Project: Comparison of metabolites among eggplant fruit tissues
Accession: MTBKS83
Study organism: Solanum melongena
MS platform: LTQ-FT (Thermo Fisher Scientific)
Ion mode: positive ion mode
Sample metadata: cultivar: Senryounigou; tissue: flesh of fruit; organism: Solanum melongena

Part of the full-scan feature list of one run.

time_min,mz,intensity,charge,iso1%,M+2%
43.61,380.032,8.6e3,-,-,-
43.70,937.589,5.3e3,1,67,-
43.70,613.458,3.8e3,1,34,-
44.14,235.180,1.4e4,-,-,-
44.19,1123.707,3.9e3,-,-,-
44.36,338.342,1.0e4,1,23,-
44.41,235.180,1.4e4,1,14,-
44.68,378.035,1.3e4,1,21,-
45.19,235.180,1.5e4,-,-,-
45.19,380.032,7.9e3,-,-,-
45.43,743.487,6.1e3,-,-,-
45.85,744.490,3.4e3,-,-,-
46.13,235.181,1.3e4,1,14,-
46.13,1123.706,4.6e3,-,-,-
46.18,380.032,7.3e3,-,-,-
46.22,235.180,1.4e4,-,-,-
46.37,380.032,7.9e3,-,-,-
46.60,764.531,4.8e3,1,37,-
46.65,235.180,1.4e4,-,-,-
46.70,585.452,2.9e3,-,-,-
46.80,1124.709,3.2e3,-,-,-
47.13,235.180,1.3e4,-,-,-
47.27,1124.708,3.5e3,-,-,-
47.46,235.180,1.4e4,-,-,-
47.73,391.284,2.5e4,1,19,-
47.73,391.274,3.5e3,1,28,-
47.81,235.180,1.6e4,1,13,-
48.21,235.180,1.6e4,1,16,-
48.21,380.032,8.4e3,-,-,-
48.26,1139.653,1.7e4,1,70,27
48.26,1124.708,4.0e3,-,-,-
48.59,235.181,1.4e4,-,-,-
48.88,235.180,1.4e4,1,13,-
49.07,235.180,1.3e4,1,17,-
49.12,702.214,3.5e3,-,-,-
49.71,235.180,1.3e4,-,-,-
50.24,235.180,1.3e4,-,-,-
50.34,817.514,3.3e3,1,58,-
50.49,1132.741,1.1e4,-,-,-
50.53,1134.748,3.7e3,-,-,-
